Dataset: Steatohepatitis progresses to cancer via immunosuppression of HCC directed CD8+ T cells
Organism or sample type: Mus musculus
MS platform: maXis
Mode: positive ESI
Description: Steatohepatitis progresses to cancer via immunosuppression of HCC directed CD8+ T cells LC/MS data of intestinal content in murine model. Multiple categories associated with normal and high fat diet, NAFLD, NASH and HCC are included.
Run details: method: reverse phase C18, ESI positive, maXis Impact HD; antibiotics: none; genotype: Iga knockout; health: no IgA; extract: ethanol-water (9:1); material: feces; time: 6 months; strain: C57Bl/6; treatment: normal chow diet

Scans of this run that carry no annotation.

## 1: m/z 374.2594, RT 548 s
{374.258, 100}
{337.207, 30}
{263.236, 14}
{149.011, 13}
{123.118, 13}
{206.125, 11}
{319.196, 10}
{81.069, 10}
{131.010, 10}
{331.263, 8}
{223.046, 7}
{112.025, 7}
{243.148, 6}
{337.269, 6}
{338.214, 6}
{190.170, 5}
{176.098, 5}
{245.231, 5}

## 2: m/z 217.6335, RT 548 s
{131.003, 100}
{197.123, 95}
{206.127, 76}
{149.014, 52}
{167.024, 27}
{95.085, 26}
{81.067, 24}
{215.112, 15}
{185.034, 12}
{203.120, 12}
{198.147, 11}
{79.048, 9}
{177.112, 9}
{198.126, 9}
{157.058, 8}
{105.072, 8}
{190.125, 8}
{132.001, 7}

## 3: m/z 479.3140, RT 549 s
{479.314, 100}
{308.333, 22}
{309.338, 7}
{326.342, 7}
{477.349, 7}
{283.179, 7}
{395.255, 6}
{477.303, 6}
{89.060, 5}
{464.337, 4}
{353.143, 4}
{75.041, 3}
{126.022, 3}
{459.350, 3}
{470.654, 3}
{462.331, 3}
{133.084, 3}
{439.375, 3}

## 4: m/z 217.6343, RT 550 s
{197.118, 100}
{206.125, 84}
{131.001, 70}
{149.011, 31}
{167.023, 23}
{121.104, 11}
{112.988, 11}
{95.082, 8}
{105.070, 7}
{169.058, 7}
{100.989, 6}
{135.116, 6}
{175.153, 6}
{96.086, 6}
{168.030, 6}
{98.973, 5}
{198.023, 5}
{85.103, 5}

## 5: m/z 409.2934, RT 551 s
{409.292, 100}
{155.011, 11}
{183.046, 5}
{151.111, 4}
{407.311, 4}
{187.148, 4}
{331.301, 4}
{194.104, 3}
{111.116, 3}
{253.184, 3}
{407.352, 3}
{135.116, 3}
{148.059, 3}
{316.718, 3}
{388.188, 3}
{407.276, 3}
{88.073, 2}
{370.750, 2}

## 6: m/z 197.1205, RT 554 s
{131.001, 100}
{149.014, 99}
{197.120, 53}
{167.025, 22}
{81.067, 13}
{119.006, 13}
{112.990, 12}
{148.989, 12}
{97.102, 11}
{98.972, 10}
{132.010, 10}
{112.971, 9}
{178.103, 9}
{95.082, 8}
{137.011, 8}
{139.082, 8}
{151.965, 8}
{147.115, 8}

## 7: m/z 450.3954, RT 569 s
{389.343, 100}
{137.060, 99}
{390.347, 27}
{138.088, 12}
{431.275, 9}
{138.064, 8}
{389.297, 8}
{183.041, 8}
{425.799, 5}
{448.313, 4}
{450.389, 4}
{201.128, 4}
{188.114, 4}
{392.345, 4}
{390.245, 4}
{448.388, 4}
{409.241, 3}
{401.226, 3}

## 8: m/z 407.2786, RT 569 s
{407.278, 100}
{149.095, 18}
{405.342, 10}
{137.057, 6}
{198.133, 6}
{362.288, 6}
{83.899, 5}
{293.185, 5}
{84.960, 5}
{160.091, 5}
{183.041, 5}
{271.251, 5}
{107.042, 5}
{203.134, 5}
{405.208, 5}
{175.154, 4}
{182.090, 4}
{180.104, 4}

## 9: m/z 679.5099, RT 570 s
{679.515, 100}
{355.247, 36}
{347.257, 22}
{677.422, 19}
{676.423, 18}
{677.472, 8}
{676.477, 6}
{183.043, 5}
{353.222, 4}
{356.254, 4}
{576.363, 4}
{365.264, 4}
{533.327, 3}
{301.225, 3}
{675.483, 3}
{192.190, 3}
{336.299, 3}
{435.272, 3}

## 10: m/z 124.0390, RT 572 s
{124.039, 100}
{84.957, 6}
{79.052, 5}
{116.975, 3}

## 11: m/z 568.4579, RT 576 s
{568.460, 100}
{368.353, 88}
{311.298, 27}
{369.357, 23}
{423.364, 14}
{123.117, 11}
{394.361, 6}
{177.165, 5}
{424.367, 4}
{328.322, 4}
{135.118, 4}
{184.070, 4}
{313.276, 3}
{128.070, 3}
{241.140, 3}
{565.460, 3}
{566.526, 3}
{312.302, 3}

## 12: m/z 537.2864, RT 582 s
{537.287, 100}
{509.292, 14}
{422.248, 7}
{510.293, 7}
{437.272, 7}
{535.302, 6}
{184.073, 6}
{145.085, 6}
{104.107, 5}
{421.235, 4}
{407.229, 4}
{449.233, 3}
{522.266, 3}
{435.247, 2}
{508.249, 2}
{497.277, 2}
{392.202, 2}
{436.268, 2}

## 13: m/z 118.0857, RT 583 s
{118.086, 100}
{94.943, 4}

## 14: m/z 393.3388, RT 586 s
{123.044, 100}
{393.341, 71}
{375.329, 45}
{137.057, 17}
{376.334, 16}
{124.047, 10}
{379.315, 7}
{347.266, 7}
{211.197, 6}
{195.121, 6}
{391.338, 6}
{348.287, 6}
{391.293, 5}
{391.201, 5}
{147.119, 5}
{373.245, 5}
{89.059, 5}
{355.303, 5}

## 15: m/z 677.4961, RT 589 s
{677.497, 100}
{675.482, 5}
{363.254, 4}
{349.274, 4}
{337.235, 3}
{674.459, 1}
{338.238, 1}
{345.237, 1}
{364.254, 1}
{657.399, 1}
{349.226, 1}
{216.061, 1}
{184.075, 1}
{343.193, 1}
{499.320, 1}
{189.116, 1}
{321.241, 1}
{350.272, 1}

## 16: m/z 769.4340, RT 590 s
{769.434, 100}
{295.153, 9}
{184.074, 8}
{497.277, 8}
{709.514, 5}
{146.979, 5}
{765.512, 3}
{281.137, 3}
{225.114, 3}
{445.265, 3}
{409.222, 2}
{710.521, 2}
{766.581, 2}
{563.546, 2}
{564.539, 2}
{309.165, 2}
{479.261, 2}
{681.371, 2}

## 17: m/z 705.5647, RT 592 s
{349.273, 100}
{350.277, 22}
{379.284, 15}
{184.074, 4}
{351.278, 3}
{380.287, 3}
{345.243, 2}
{346.243, 2}
{703.578, 1}

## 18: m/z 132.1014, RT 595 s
{86.095, 100}
{132.101, 89}
{87.098, 4}
{97.007, 3}
{121.966, 3}
{110.013, 3}
{124.066, 2}
{114.091, 2}
{74.936, 1}

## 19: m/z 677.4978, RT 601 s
{677.497, 100}
{350.303, 35}
{349.273, 27}
{675.480, 6}
{351.308, 4}
{674.470, 3}
{537.497, 3}
{379.275, 3}
{350.240, 2}
{674.534, 1}
{135.121, 1}
{317.215, 1}
{147.092, 1}
{337.209, 1}
{325.294, 1}
{229.045, 1}
{298.247, 1}
{347.262, 1}

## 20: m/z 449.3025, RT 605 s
{183.042, 100}
{155.011, 71}
{446.398, 44}
{449.304, 36}
{98.983, 28}
{447.278, 28}
{447.406, 24}
{177.094, 17}
{429.369, 17}
{127.016, 15}
{163.077, 13}
{199.047, 10}
{201.057, 10}
{95.085, 10}
{137.063, 10}
{81.067, 9}
{428.389, 8}
{447.207, 8}

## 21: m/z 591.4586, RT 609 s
{591.460, 100}
{321.242, 6}
{293.210, 4}
{533.259, 3}
{461.232, 3}
{487.252, 2}
{460.228, 2}
{505.227, 2}
{534.259, 2}
{473.230, 1}
{445.198, 1}
{531.233, 1}
{447.221, 1}
{532.248, 1}
{446.210, 1}
{294.214, 1}
{589.437, 1}
{104.106, 1}

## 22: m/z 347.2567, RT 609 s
{347.258, 100}
{345.240, 15}
{325.215, 1}
{336.140, 1}
{209.158, 1}
{161.128, 1}
{221.148, 1}
{241.161, 1}
{331.265, 1}
{199.057, 1}
{217.127, 1}
{343.219, 1}
{142.122, 1}
{125.061, 1}
{217.195, 1}
{315.278, 1}
{340.688, 1}
{114.088, 1}

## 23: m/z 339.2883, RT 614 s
{339.287, 100}
{337.272, 34}
{279.230, 5}
{249.188, 3}
{337.107, 3}
{325.285, 2}
{216.157, 2}
{218.122, 2}
{171.106, 2}
{159.116, 2}
{183.135, 2}
{249.160, 2}
{269.089, 2}
{185.131, 2}
{237.216, 2}
{183.178, 2}
{241.282, 2}
{280.177, 2}

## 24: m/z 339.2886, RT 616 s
{339.290, 100}
{337.272, 37}
{279.234, 14}
{83.083, 6}
{325.269, 5}
{336.796, 4}
{337.117, 4}
{249.194, 4}
{297.293, 4}
{266.113, 3}
{87.014, 3}
{287.222, 3}
{337.338, 3}
{109.022, 3}
{113.081, 3}
{256.260, 3}
{111.077, 3}
{202.097, 3}

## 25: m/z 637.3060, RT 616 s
{637.309, 100}
{581.243, 65}
{393.089, 30}
{337.025, 25}
{582.250, 25}
{525.180, 22}
{635.481, 11}
{583.251, 8}
{469.121, 8}
{634.476, 7}
{147.119, 7}
{295.111, 6}
{526.193, 5}
{394.094, 5}
{338.026, 4}
{635.429, 4}
{175.017, 3}
{189.163, 3}

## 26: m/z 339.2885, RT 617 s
{339.288, 100}
{337.274, 36}
{279.230, 9}
{305.165, 7}
{99.081, 5}
{337.096, 4}
{147.121, 4}
{325.271, 4}
{307.263, 4}
{128.051, 4}
{136.123, 3}
{330.785, 3}
{243.217, 3}
{213.086, 3}
{301.266, 3}
{209.153, 3}
{315.266, 3}
{118.968, 3}

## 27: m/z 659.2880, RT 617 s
{659.289, 100}
{339.288, 19}
{347.255, 12}
{340.290, 7}
{657.468, 5}
{348.287, 5}
{656.466, 5}
{345.220, 4}
{657.391, 4}
{655.453, 3}
{639.309, 3}
{216.068, 3}
{341.293, 3}
{300.284, 3}
{582.234, 3}
{346.263, 2}
{337.235, 2}
{656.388, 2}

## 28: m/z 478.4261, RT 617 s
{417.374, 100}
{137.059, 93}
{418.378, 31}
{478.421, 7}
{418.338, 4}
{138.066, 4}
{475.346, 3}
{419.370, 3}
{380.347, 3}
{476.369, 3}
{81.069, 3}
{137.038, 3}
{476.316, 3}
{373.444, 2}
{460.564, 2}
{239.050, 2}
{249.190, 2}
{196.128, 2}

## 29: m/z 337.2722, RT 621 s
{337.273, 100}
{331.217, 13}
{335.271, 11}
{121.102, 10}
{303.309, 7}
{321.318, 7}
{204.136, 6}
{295.188, 6}
{141.165, 6}
{125.089, 4}
{179.107, 4}
{151.116, 4}
{115.076, 4}
{307.687, 4}
{313.209, 4}
{198.032, 4}
{219.029, 4}
{294.724, 4}

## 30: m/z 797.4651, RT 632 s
{797.466, 100}
{184.074, 12}
{309.170, 10}
{511.288, 6}
{409.223, 4}
{794.605, 4}
{225.111, 3}
{493.277, 3}
{397.184, 3}
{512.290, 2}
{695.393, 2}
{599.320, 2}
{207.106, 2}
{310.172, 2}
{795.554, 2}
{146.981, 1}
{595.338, 1}
{313.126, 1}

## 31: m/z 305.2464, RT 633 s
{305.247, 100}
{113.059, 5}
{294.219, 4}
{97.063, 3}
{91.051, 3}
{132.069, 3}
{214.185, 3}
{227.128, 3}
{208.111, 3}
{189.067, 3}
{303.090, 3}
{303.120, 3}
{303.265, 3}
{123.078, 2}
{136.077, 2}
{290.257, 2}
{163.075, 2}
{247.128, 2}

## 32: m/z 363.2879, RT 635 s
{363.289, 100}
{361.199, 2}
{138.057, 2}
{315.238, 1}
{111.113, 1}
{321.208, 1}
{346.237, 1}
{238.123, 1}
{339.225, 1}
{278.284, 1}
{166.096, 1}
{183.095, 1}
{345.201, 1}
{165.092, 1}
{123.053, 1}
{260.194, 1}
{277.213, 1}
{319.225, 1}

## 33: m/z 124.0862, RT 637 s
{124.087, 100}
{81.049, 5}
{117.973, 4}
{102.955, 3}
{116.970, 2}
{83.056, 2}

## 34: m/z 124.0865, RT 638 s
{124.087, 100}
{82.071, 3}
{120.070, 2}

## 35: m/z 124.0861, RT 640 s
{124.086, 100}
{96.042, 4}
{81.054, 4}
{115.947, 4}
{101.944, 3}

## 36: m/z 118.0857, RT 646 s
{118.085, 100}
{93.943, 4}

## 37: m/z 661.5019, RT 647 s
{661.502, 100}
{337.236, 22}
{659.485, 8}
{338.241, 4}
{658.476, 2}
{659.412, 2}
{347.256, 2}
{365.270, 1}
{623.528, 1}
{299.258, 1}
{81.072, 1}
{317.258, 1}
{348.270, 1}
{184.074, 1}
{215.137, 1}
{659.356, 1}
{268.037, 1}
{366.266, 1}

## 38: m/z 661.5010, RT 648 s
{661.502, 100}
{337.237, 37}
{347.254, 10}
{659.484, 10}
{338.238, 8}
{658.472, 3}
{348.257, 3}
{299.261, 3}
{520.480, 2}
{365.256, 2}
{521.483, 2}
{366.274, 2}
{149.137, 1}
{659.397, 1}
{335.225, 1}
{524.515, 1}
{622.103, 1}
{625.531, 1}

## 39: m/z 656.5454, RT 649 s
{337.236, 100}
{297.244, 25}
{315.254, 25}
{279.232, 19}
{347.255, 16}
{325.276, 14}
{261.223, 9}
{653.434, 8}
{280.234, 6}
{317.259, 6}
{654.550, 6}
{81.067, 5}
{161.132, 5}
{145.104, 5}
{338.235, 5}
{654.454, 5}
{123.118, 5}
{135.119, 4}

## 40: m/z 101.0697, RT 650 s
{101.070, 100}
{89.006, 23}
{99.004, 21}
{79.999, 11}
{98.006, 5}
{83.082, 4}

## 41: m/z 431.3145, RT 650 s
{431.316, 100}
{429.320, 7}
{414.343, 6}
{429.380, 5}
{259.273, 4}
{428.392, 4}
{415.377, 3}
{150.074, 3}
{165.097, 3}
{258.191, 3}
{95.926, 3}
{97.100, 3}
{109.106, 3}
{147.106, 3}
{151.067, 3}
{277.139, 3}
{412.361, 3}
{177.138, 3}

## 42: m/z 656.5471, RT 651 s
{337.237, 100}
{279.232, 30}
{315.254, 29}
{347.257, 25}
{325.275, 20}
{297.243, 15}
{95.084, 6}
{261.221, 6}
{280.235, 5}
{326.280, 5}
{298.245, 5}
{316.258, 5}
{161.134, 4}
{307.265, 4}
{81.067, 3}
{135.116, 3}
{123.117, 3}
{137.133, 3}

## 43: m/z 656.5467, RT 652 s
{337.237, 100}
{279.235, 32}
{315.254, 29}
{325.276, 20}
{297.242, 19}
{347.256, 16}
{261.224, 12}
{307.263, 9}
{338.237, 6}
{95.085, 6}
{280.241, 5}
{653.438, 4}
{243.215, 4}
{316.257, 4}
{123.117, 4}
{654.461, 4}
{81.069, 3}
{298.246, 3}

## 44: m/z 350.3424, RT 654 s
{350.344, 100}
{88.110, 12}
{170.147, 8}
{273.077, 6}
{331.314, 6}
{338.161, 5}
{305.293, 5}
{348.215, 5}
{123.044, 5}
{86.058, 5}
{264.276, 5}
{240.242, 4}
{95.083, 4}
{160.993, 4}
{181.048, 4}
{307.058, 4}
{317.311, 4}
{212.204, 4}

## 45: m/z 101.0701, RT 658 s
{101.070, 100}
{98.007, 17}
{98.503, 11}
{90.524, 9}
{88.504, 8}

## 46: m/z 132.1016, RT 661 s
{86.095, 100}
{132.102, 99}
{112.017, 5}
{121.963, 4}
{109.013, 3}
{78.102, 3}
{120.018, 3}
{87.092, 2}
{111.015, 2}
{115.965, 2}
{97.041, 1}
{109.128, 1}

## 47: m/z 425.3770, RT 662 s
{425.381, 100}
{149.133, 34}
{407.371, 24}
{109.102, 23}
{187.150, 20}
{203.182, 20}
{191.180, 19}
{297.686, 18}
{161.132, 16}
{280.252, 16}
{151.143, 16}
{245.192, 15}
{95.083, 15}
{147.117, 15}
{167.066, 15}
{183.043, 15}
{256.178, 13}
{382.337, 13}

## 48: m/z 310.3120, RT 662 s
{310.312, 100}
{256.261, 5}
{247.243, 5}
{170.155, 3}
{181.156, 3}
{121.103, 3}
{132.156, 3}
{302.231, 3}
{212.110, 3}
{308.141, 3}
{216.134, 2}
{123.116, 2}
{111.117, 2}
{128.090, 2}
{131.086, 2}
{142.119, 2}
{151.118, 2}
{270.243, 2}

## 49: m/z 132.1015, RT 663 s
{132.101, 100}
{86.095, 94}
{112.871, 3}
{100.012, 2}
{111.022, 2}
{78.012, 2}
{121.971, 2}
{115.960, 2}
{104.998, 1}
{120.966, 1}

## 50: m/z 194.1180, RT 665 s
{194.120, 100}
{135.043, 18}
{154.969, 6}
{111.057, 4}

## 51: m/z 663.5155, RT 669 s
{663.517, 100}
{661.501, 57}
{522.490, 13}
{524.504, 6}
{337.236, 6}
{660.482, 6}
{523.492, 5}
{525.510, 3}
{349.278, 2}
{363.254, 2}
{338.246, 1}
{620.482, 1}
{364.251, 1}
{661.325, 1}
{299.258, 1}
{376.128, 1}
{522.441, 1}
{504.478, 1}

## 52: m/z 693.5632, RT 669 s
{693.563, 100}
{691.510, 13}
{690.499, 8}
{690.548, 6}
{691.355, 4}
{147.105, 4}
{353.274, 3}
{373.275, 3}
{530.472, 3}
{551.488, 3}
{268.265, 3}
{215.181, 3}
{690.415, 3}
{162.098, 2}
{324.186, 2}
{336.287, 2}
{678.177, 2}
{185.073, 2}

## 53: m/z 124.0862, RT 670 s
{124.086, 100}
{124.038, 47}
{123.092, 6}
{123.963, 2}

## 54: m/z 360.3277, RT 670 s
{360.330, 100}
{122.096, 17}
{105.069, 14}
{105.051, 5}
{256.244, 5}
{95.082, 4}
{130.956, 4}
{165.087, 4}
{358.152, 4}
{358.347, 3}
{220.034, 3}
{187.951, 3}
{266.246, 3}
{307.249, 3}
{319.308, 3}
{124.147, 3}
{164.153, 3}
{275.250, 3}

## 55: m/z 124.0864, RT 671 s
{124.086, 100}
{88.942, 2}
{115.964, 2}
{78.032, 1}
{84.063, 1}

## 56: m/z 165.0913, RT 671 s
{165.092, 100}
{124.085, 20}
{137.097, 14}
{83.062, 7}
{162.010, 6}
{120.081, 6}
{124.144, 5}
{109.099, 5}
{149.063, 5}
{84.961, 4}
{124.049, 3}

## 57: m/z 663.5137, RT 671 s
{663.512, 100}
{522.487, 52}
{661.503, 47}
{337.231, 19}
{660.484, 17}
{523.500, 16}
{597.409, 6}
{524.505, 5}
{299.256, 5}
{660.409, 5}
{308.298, 4}
{284.293, 4}
{368.252, 4}
{660.537, 4}
{349.278, 4}
{417.357, 3}
{95.084, 3}
{245.190, 3}

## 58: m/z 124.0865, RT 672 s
{124.087, 100}
{115.960, 1}

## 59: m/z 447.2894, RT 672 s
{447.289, 100}
{428.367, 25}
{165.093, 18}
{427.361, 8}
{429.371, 7}
{155.010, 7}
{164.080, 6}
{427.337, 6}
{431.277, 5}
{188.042, 5}
{445.263, 4}
{445.399, 4}
{174.100, 4}
{245.169, 4}
{233.206, 4}
{137.063, 3}
{205.038, 3}
{249.222, 3}

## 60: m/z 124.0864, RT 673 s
{124.087, 100}
{74.941, 2}
{83.057, 2}
{115.964, 1}
{107.055, 1}

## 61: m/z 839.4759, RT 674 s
{839.477, 100}
{184.074, 37}
{295.152, 6}
{281.141, 3}
{309.167, 3}
{655.569, 3}
{567.317, 3}
{737.412, 2}
{465.250, 2}
{553.300, 2}
{383.167, 2}
{479.261, 2}
{751.421, 2}
{207.099, 2}
{837.585, 2}
{185.077, 2}
{493.274, 2}
{369.154, 1}

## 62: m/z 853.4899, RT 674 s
{853.492, 100}
{479.260, 11}
{295.153, 9}
{309.168, 5}
{204.090, 4}
{751.430, 3}
{581.325, 3}
{167.107, 3}
{567.308, 3}
{281.144, 3}
{296.155, 3}
{582.328, 2}
{808.000, 2}
{310.173, 2}
{138.055, 2}
{397.188, 2}
{849.603, 2}
{849.553, 2}

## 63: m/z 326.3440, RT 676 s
{326.344, 100}
{256.265, 18}
{172.168, 1}
{135.118, 1}
{158.154, 1}
{278.220, 1}
{266.282, 1}
{168.103, 1}
{249.253, 1}
{263.236, 1}
{209.815, 1}
{324.331, 1}
{284.291, 1}
{265.086, 1}
{257.272, 1}
{120.041, 1}
{281.242, 1}
{177.147, 1}

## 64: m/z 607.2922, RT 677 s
{607.295, 100}
{547.272, 18}
{605.453, 10}
{461.238, 9}
{445.201, 7}
{460.231, 5}
{548.278, 4}
{446.214, 4}
{431.191, 3}
{447.222, 3}
{604.552, 3}
{417.208, 3}
{432.176, 3}
{437.721, 3}
{604.377, 3}
{433.238, 3}
{605.332, 3}
{297.161, 2}

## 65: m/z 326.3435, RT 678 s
{326.344, 100}
{256.265, 11}
{158.151, 1}
{102.091, 1}

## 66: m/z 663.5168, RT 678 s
{663.517, 100}
{661.502, 83}
{660.490, 13}
{353.227, 4}
{659.488, 4}
{495.259, 4}
{661.374, 4}
{280.282, 3}
{551.334, 3}
{432.289, 3}
{503.325, 3}
{522.488, 3}
{661.970, 3}
{167.074, 2}
{661.609, 2}
{152.111, 2}
{367.261, 2}
{232.136, 2}

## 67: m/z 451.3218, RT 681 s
{155.011, 100}
{183.041, 74}
{451.324, 34}
{449.301, 24}
{166.096, 21}
{98.983, 20}
{448.292, 13}
{431.385, 12}
{307.299, 11}
{432.394, 11}
{449.400, 11}
{123.043, 11}
{371.198, 10}
{449.355, 9}
{249.258, 9}
{230.166, 8}
{149.083, 8}
{156.014, 8}

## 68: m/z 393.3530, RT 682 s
{97.100, 100}
{149.022, 72}
{184.068, 72}
{157.102, 68}
{151.146, 66}
{121.103, 51}
{81.070, 49}
{113.134, 49}
{195.125, 49}
{233.069, 49}
{319.314, 47}
{84.087, 43}
{136.094, 41}
{242.074, 41}
{263.212, 41}
{95.081, 39}
{391.318, 39}
{98.101, 38}

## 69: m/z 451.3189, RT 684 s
{183.041, 100}
{123.043, 30}
{451.322, 25}
{155.010, 25}
{98.982, 17}
{449.401, 17}
{127.014, 14}
{449.298, 14}
{448.378, 12}
{449.363, 12}
{97.100, 11}
{449.195, 10}
{448.316, 9}
{332.053, 8}
{280.118, 8}
{125.135, 7}
{281.294, 7}
{95.085, 6}

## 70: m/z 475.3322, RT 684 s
{258.187, 100}
{259.189, 22}
{473.297, 12}
{228.140, 7}
{243.161, 5}
{459.308, 4}
{242.154, 4}
{473.371, 4}
{472.403, 3}
{212.145, 3}
{215.132, 2}
{260.181, 2}
{457.406, 2}
{201.115, 2}
{177.169, 2}
{472.374, 2}
{174.088, 2}
{214.124, 2}

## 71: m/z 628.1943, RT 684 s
{371.102, 100}
{355.069, 75}
{223.064, 64}
{299.064, 55}
{285.011, 40}
{225.042, 39}
{372.104, 37}
{224.063, 32}
{297.085, 29}
{281.051, 25}
{356.070, 24}
{359.029, 22}
{357.072, 20}
{286.009, 16}
{626.444, 16}
{373.099, 15}
{300.069, 12}
{625.537, 12}

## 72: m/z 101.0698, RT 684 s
{101.069, 100}
{100.510, 20}

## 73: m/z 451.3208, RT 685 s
{183.043, 100}
{155.011, 81}
{449.396, 48}
{98.984, 30}
{111.115, 24}
{448.285, 23}
{451.314, 21}
{139.146, 18}
{123.032, 17}
{431.383, 17}
{449.312, 17}
{123.042, 16}
{448.325, 16}
{83.085, 14}
{97.101, 13}
{78.035, 12}
{350.352, 10}
{138.132, 10}

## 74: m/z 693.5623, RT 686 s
{693.565, 100}
{691.511, 17}
{184.076, 7}
{355.268, 7}
{690.452, 6}
{691.430, 6}
{690.520, 5}
{202.129, 5}
{353.265, 4}
{690.563, 4}
{373.273, 3}
{542.183, 3}
{417.372, 3}
{523.481, 3}
{324.271, 3}
{275.180, 2}
{255.167, 2}
{213.798, 2}
